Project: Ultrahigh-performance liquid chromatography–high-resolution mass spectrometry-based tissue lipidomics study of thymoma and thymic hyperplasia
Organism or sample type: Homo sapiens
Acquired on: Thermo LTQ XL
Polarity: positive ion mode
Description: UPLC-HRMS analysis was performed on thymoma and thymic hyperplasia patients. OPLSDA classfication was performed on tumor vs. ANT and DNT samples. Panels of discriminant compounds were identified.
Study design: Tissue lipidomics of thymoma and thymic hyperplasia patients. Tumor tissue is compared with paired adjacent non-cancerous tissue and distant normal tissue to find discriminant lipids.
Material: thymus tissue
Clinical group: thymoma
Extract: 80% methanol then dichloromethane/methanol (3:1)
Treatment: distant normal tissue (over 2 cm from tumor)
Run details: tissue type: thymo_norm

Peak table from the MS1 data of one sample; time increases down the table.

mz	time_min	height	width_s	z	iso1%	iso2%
752.892	7.16	3.8e3	12	-	-	-
827.541	7.16	3.7e3	6	-	-	-
818.544	7.16	3.2e3	7	-	-	-
942.521	7.17	1.6e4	10	-	-	-
759.655	7.17	1.4e4	14	-	-	-
769.556	7.17	1.4e4	10	2	114	-
834.597	7.17	1.4e4	21	1	68	19
189.770	7.17	1.2e4	11	-	-	-
758.843	7.17	1.1e4	10	2	46	-
758.336	7.17	1.1e4	9	3	193	-
758.321	7.17	8.2e3	12	2	88	-
793.546	7.17	7.9e3	11	2	126	-
761.002	7.17	7.6e3	7	1	56	-
758.931	7.17	7.2e3	12	2	117	-
198.636	7.17	7.2e3	6	-	-	-
758.147	7.17	6.8e3	11	-	-	-
398.760	7.17	6.7e3	10	-	-	-
758.258	7.17	6.7e3	13	2	119	-
758.947	7.17	6.0e3	14	3	86	-
758.988	7.17	6.0e3	11	-	-	-
758.198	7.17	5.7e3	11	-	-	-
758.890	7.17	5.4e3	7	3	76	-
758.186	7.17	4.9e3	9	-	-	-
888.588	7.17	4.7e3	14	-	-	-
759.538	7.19	4.9e4	7	1	21	-
874.535	7.19	3.8e4	12	1	40	-
189.645	7.19	2.5e4	14	2	13	-
196.737	7.19	1.6e4	5	-	-	-
283.741	7.19	1.4e4	17	-	-	-
836.540	7.19	1.4e4	17	-	-	-
758.271	7.19	1.3e4	6	2	114	-
758.865	7.19	1.2e4	8	2	65	-
846.539	7.19	1.1e4	13	1	39	-
796.520	7.19	1.1e4	11	1	50	-
189.895	7.19	1.1e4	13	-	-	-
914.527	7.19	1.1e4	13	1	64	-
1008.512	7.19	9.7e3	7	1	38	-
717.588	7.19	9.5e3	15	-	-	-
758.811	7.19	9.1e3	12	2	57	-
1172.329	7.19	8.6e3	11	2	199	-
758.220	7.19	8.1e3	9	1	50	-
758.883	7.19	7.4e3	12	2	115	-
759.733	7.19	7.3e3	12	-	-	-
759.001	7.19	6.8e3	5	3	79	-
758.128	7.19	6.7e3	7	-	-	-
758.963	7.19	6.6e3	8	3	85	-
794.528	7.19	6.6e3	24	-	-	-
759.902	7.19	6.4e3	6	2	60	-
758.917	7.19	6.2e3	10	2	107	-
759.193	7.19	6.1e3	8	2	92	-
759.774	7.19	6.1e3	7	1	60	-
198.639	7.19	5.5e3	15	-	-	-
918.560	7.19	5.5e3	16	1	52	-
758.178	7.19	5.4e3	10	1	77	-
759.862	7.19	4.9e3	8	2	108	-
760.933	7.19	4.6e3	8	-	-	-
760.052	7.19	4.4e3	12	1	63	-
764.312	7.19	3.8e3	12	-	-	-
168.461	7.19	3.6e3	7	-	-	-
752.541	7.19	3.5e3	13	-	-	-
196.657	7.19	3.4e3	6	-	-	-
196.740	7.20	1.4e4	14	-	-	-
742.576	7.20	1.3e4	9	1	40	-
758.314	7.20	1.3e4	7	2	67	-
758.857	7.20	1.1e4	11	2	72	-
758.289	7.20	9.2e3	9	2	139	-
758.874	7.20	8.6e3	12	2	100	-
429.288	7.20	6.5e3	15	-	-	-
759.833	7.20	5.4e3	9	-	-	-
758.975	7.20	5.0e3	10	3	113	-
965.894	7.20	4.9e3	16	-	-	-
198.626	7.20	4.7e3	9	-	-	-
759.141	7.20	4.7e3	11	-	-	-
761.342	7.20	4.7e3	9	-	-	-
759.273	7.20	4.6e3	15	2	129	-
1148.840	7.20	4.2e3	8	2	113	-
764.672	7.20	4.1e3	13	-	-	-
241.477	7.20	3.9e3	9	-	-	-
315.397	7.20	3.8e3	13	-	-	-
760.766	7.20	3.7e3	6	-	-	-
759.116	7.20	3.5e3	10	3	169	-
758.617	7.22	4.5e4	14	1	45	32
758.483	7.22	2.7e4	11	1	45	-
758.423	7.22	1.8e4	9	1	32	-
759.681	7.22	9.6e3	11	1	48	-
198.629	7.22	8.9e3	7	-	-	-
758.344	7.22	8.9e3	8	-	-	-
794.511	7.22	6.9e3	9	-	-	-
943.526	7.22	6.6e3	12	-	-	-
758.236	7.22	6.0e3	13	-	-	-
758.297	7.22	5.8e3	14	-	-	-
618.174	7.22	5.2e3	18	-	-	-
782.549	7.22	4.9e3	7	-	-	-
794.552	7.22	4.5e3	7	-	-	-
196.819	7.22	3.8e3	18	-	-	-
758.651	7.24	3.8e4	10	1	24	-
758.718	7.24	1.5e4	12	1	59	33
758.252	7.24	8.6e3	11	2	143	-
196.734	7.24	4.6e3	5	-	-	-
761.253	7.24	3.4e3	10	-	-	-
